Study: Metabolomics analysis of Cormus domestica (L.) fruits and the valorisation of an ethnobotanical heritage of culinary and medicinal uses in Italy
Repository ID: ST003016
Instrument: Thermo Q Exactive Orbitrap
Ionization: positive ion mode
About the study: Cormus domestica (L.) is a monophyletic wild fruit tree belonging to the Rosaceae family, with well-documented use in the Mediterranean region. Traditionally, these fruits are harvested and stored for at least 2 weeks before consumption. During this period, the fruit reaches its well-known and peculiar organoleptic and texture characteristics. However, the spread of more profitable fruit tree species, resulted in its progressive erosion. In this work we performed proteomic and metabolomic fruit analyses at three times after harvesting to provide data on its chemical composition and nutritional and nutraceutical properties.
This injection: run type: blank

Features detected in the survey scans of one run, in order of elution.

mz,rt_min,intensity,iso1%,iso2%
253.2158,10.64,2.9e5,-,-
143.0700,10.64,3.7e5,-,-
158.1174,10.64,3.5e5,-,-
284.2855,10.64,3.4e5,-,-
188.1643,10.64,3.1e5,-,-
292.1983,10.64,2.9e5,-,-
149.0180,10.65,5.4e5,-,-
255.2506,10.65,4.0e5,-,-
425.2868,10.65,3.8e5,-,-
130.1224,10.65,3.1e5,-,-
151.0751,10.65,3.1e5,-,-
177.0911,10.65,2.9e5,-,-
175.0961,10.65,2.8e5,-,-
313.2733,10.65,1.1e6,-,-
330.2998,10.65,7.4e5,-,-
295.2241,10.65,5.6e5,-,-
295.2628,10.66,8.9e5,-,-
358.3310,10.66,3.9e5,-,-
537.3756,10.66,7.4e5,38,-
351.2293,10.66,4.7e5,-,-
150.0083,10.66,3.1e5,-,-
351.2866,10.66,3.0e5,-,-
438.2873,10.66,2.9e5,-,-
376.3180,10.67,3.9e5,-,-
721.5067,10.67,6.1e5,-,-
394.2611,10.67,4.3e5,-,-
372.2480,10.67,3.2e5,-,-
677.4803,10.68,1.2e6,42,-
416.2740,10.68,4.1e5,-,-
716.5511,10.68,3.4e5,-,-
765.5329,10.68,3.1e5,-,-
633.4541,10.68,1.7e6,36,-
368.4247,10.68,1.4e6,27,-
149.0228,10.68,1.2e6,-,-
349.2709,10.68,4.7e5,-,-
123.0915,10.68,2.9e5,-,-
540.4464,10.69,2.2e6,30,-
496.4202,10.69,2.1e6,-,-
452.3940,10.69,1.8e6,-,-
408.3679,10.69,1.7e6,24,-
584.4726,10.69,1.3e6,39,-
151.0962,10.69,8.4e5,-,-
396.2707,10.69,4.7e5,-,-
629.5019,10.69,3.7e5,-,-
152.0456,10.69,3.4e5,-,-
239.1486,10.69,3.3e5,-,-
427.3029,10.69,2.9e5,-,-
87.0439,10.69,2.8e5,-,-
436.3990,10.70,5.1e5,-,-
392.3730,10.70,4.7e5,-,-
361.2708,10.70,4.7e5,-,-
354.2693,10.70,3.5e5,-,-
435.3675,10.70,3.4e5,-,-
479.3934,10.70,3.0e5,-,-
364.3417,10.70,1.1e6,-,-
391.3413,10.70,7.1e5,-,-
317.1144,10.70,3.9e5,-,-
137.0593,10.70,3.3e5,-,-
133.0023,10.70,2.9e5,-,-
303.2312,10.70,2.9e5,-,-
161.9693,10.70,2.8e5,-,-
156.9539,10.71,3.7e5,-,-
363.2866,10.71,3.4e5,-,-
151.1115,10.71,3.0e5,-,-
122.0598,10.71,2.9e5,-,-
291.2291,10.71,2.8e5,-,-
162.9914,10.71,1.3e6,-,-
139.9877,10.71,3.4e5,-,-
340.3933,10.72,3.8e5,-,-
400.3050,10.72,9.7e5,-,-
273.1457,10.72,4.8e5,-,-
320.2348,10.72,3.9e5,-,-
297.1671,10.72,2.9e5,-,-
161.0958,10.73,1.4e6,-,-
265.1796,10.73,1.1e6,-,-
159.1166,10.73,5.5e5,-,-
245.1282,10.73,3.4e5,-,-
327.3365,10.73,3.2e5,-,-
438.5028,10.73,3.1e5,-,-
366.2311,10.73,3.0e5,-,-
628.4987,10.73,9.7e5,-,-
672.5249,10.73,6.3e5,-,-
449.3720,10.73,5.6e5,-,-
497.4237,10.73,5.6e5,-,-
177.0911,10.73,4.0e5,-,-
293.2471,10.74,8.2e5,-,-
427.3891,10.74,3.8e5,-,-
149.0229,10.74,1.2e6,-,-
633.1494,10.74,3.2e5,-,-
348.2586,10.74,2.9e5,-,-
149.0059,10.75,7.9e5,-,-
421.2533,10.75,5.6e5,-,-
155.1539,10.75,3.0e5,-,-
334.2431,10.75,2.7e5,-,-
331.2840,10.76,7.9e5,-,-
415.2361,10.76,6.7e5,-,-
369.2399,10.76,6.6e5,-,-
348.3103,10.76,4.7e5,-,-
100.0755,10.76,3.2e5,-,-
149.0070,10.76,7.4e5,-,-
157.1221,10.76,2.9e5,-,-
114.0548,10.76,2.9e5,-,-
146.0810,10.76,2.7e5,-,-
137.0593,10.77,4.1e5,-,-
130.1224,10.77,2.9e5,-,-
149.0229,10.77,1.4e6,-,-
347.2553,10.78,1.7e6,22,-
162.9914,10.78,1.2e6,-,-
149.0069,10.78,8.2e5,-,-
363.2505,10.78,4.5e5,-,-
116.9900,10.78,3.6e5,-,-
126.9812,10.79,2.8e5,-,-
157.0467,10.79,3.6e5,-,-
265.1795,10.80,1.2e6,-,-
325.2111,10.80,1.2e6,-,-
400.3048,10.80,1.2e6,-,-
135.0802,10.80,8.7e5,-,-
159.1165,10.80,7.7e5,-,-
319.1945,10.80,5.1e5,-,-
365.2000,10.80,4.6e5,-,-
343.1609,10.80,4.3e5,-,-
393.1979,10.80,3.3e5,-,-
273.1457,10.80,3.3e5,-,-
451.3389,10.80,3.2e5,-,-
384.3103,10.80,1.8e6,31,-
162.9913,10.80,1.1e6,-,-
165.9876,10.81,3.2e5,-,-
374.3260,10.82,8.2e5,-,-
395.2551,10.82,8.0e5,-,-
357.2994,10.82,8.0e5,-,-
441.2520,10.82,6.6e5,-,-
213.1091,10.82,4.2e5,-,-
241.0290,10.82,3.8e5,-,-
309.2402,10.82,3.4e5,-,-
309.2759,10.82,3.2e5,-,-
137.0593,10.82,3.0e5,-,-
272.9069,10.82,2.8e5,-,-
265.2523,10.82,2.8e5,-,-
325.2710,10.82,2.2e6,20,-
337.2709,10.82,1.1e6,-,-
370.3010,10.82,5.0e5,-,-
447.2689,10.82,4.7e5,-,-
339.2885,10.82,3.4e5,-,-
156.9539,10.84,4.1e5,-,-
193.0830,10.84,4.0e5,-,-
425.2865,10.84,2.8e5,-,-
228.1955,10.84,2.2e6,16,-
250.1774,10.84,1.3e6,-,-
424.2821,10.84,5.1e5,-,-
363.2866,10.84,4.0e5,-,-
146.0027,10.85,3.4e5,-,-
218.9195,10.85,3.3e5,-,-
573.1465,10.85,3.2e5,-,-
307.2605,10.85,3.2e5,-,-
395.2761,10.85,2.9e5,-,-
162.9914,10.86,1.2e6,-,-
104.1068,10.86,3.8e5,-,-
135.9924,10.86,2.8e5,-,-
203.0523,10.86,4.1e5,-,-
143.0357,10.86,3.3e5,-,-
384.3464,10.86,3.2e5,-,-
135.9997,10.86,2.8e5,-,-
169.0465,10.87,4.2e5,-,-
94.0650,10.87,3.0e5,-,-
245.1282,10.87,3.0e5,-,-
87.0830,10.87,2.9e5,-,-
169.0827,10.87,2.9e5,-,-
338.2310,10.87,2.8e5,-,-
406.3286,10.88,1.8e6,25,-
164.9465,10.88,2.8e5,-,-
377.2116,10.88,1.3e6,-,-
162.9913,10.88,1.2e6,-,-
628.8584,10.88,3.0e5,-,-
278.8929,10.88,2.8e5,-,-
159.0156,10.89,3.9e5,-,-
305.2449,10.89,9.4e5,-,-
411.2500,10.89,8.1e5,-,-
349.2709,10.89,7.6e5,-,-
100.1119,10.90,3.8e5,-,-
317.2448,10.90,3.4e5,-,-
309.2408,10.90,3.2e5,-,-
208.9396,10.90,4.1e5,-,-
352.8970,10.90,3.3e5,-,-
109.0646,10.90,3.0e5,-,-
228.1955,10.91,1.3e6,-,-
295.2627,10.91,3.3e5,-,-
131.9952,10.91,3.0e5,-,-
408.3079,10.91,2.0e6,-,-
406.2524,10.91,1.1e6,37,-
250.1774,10.91,7.0e5,-,-
317.1144,10.91,3.8e5,-,-
465.3549,10.91,3.3e5,-,-
418.8793,10.91,3.0e5,-,-
113.1071,10.91,2.8e5,-,-
202.1799,10.92,3.0e5,-,-
480.5496,10.92,5.4e5,-,-
155.1062,10.92,3.9e5,-,-
149.0229,10.93,1.3e6,-,-
315.2292,10.93,4.1e5,-,-
297.1670,10.93,3.2e5,-,-
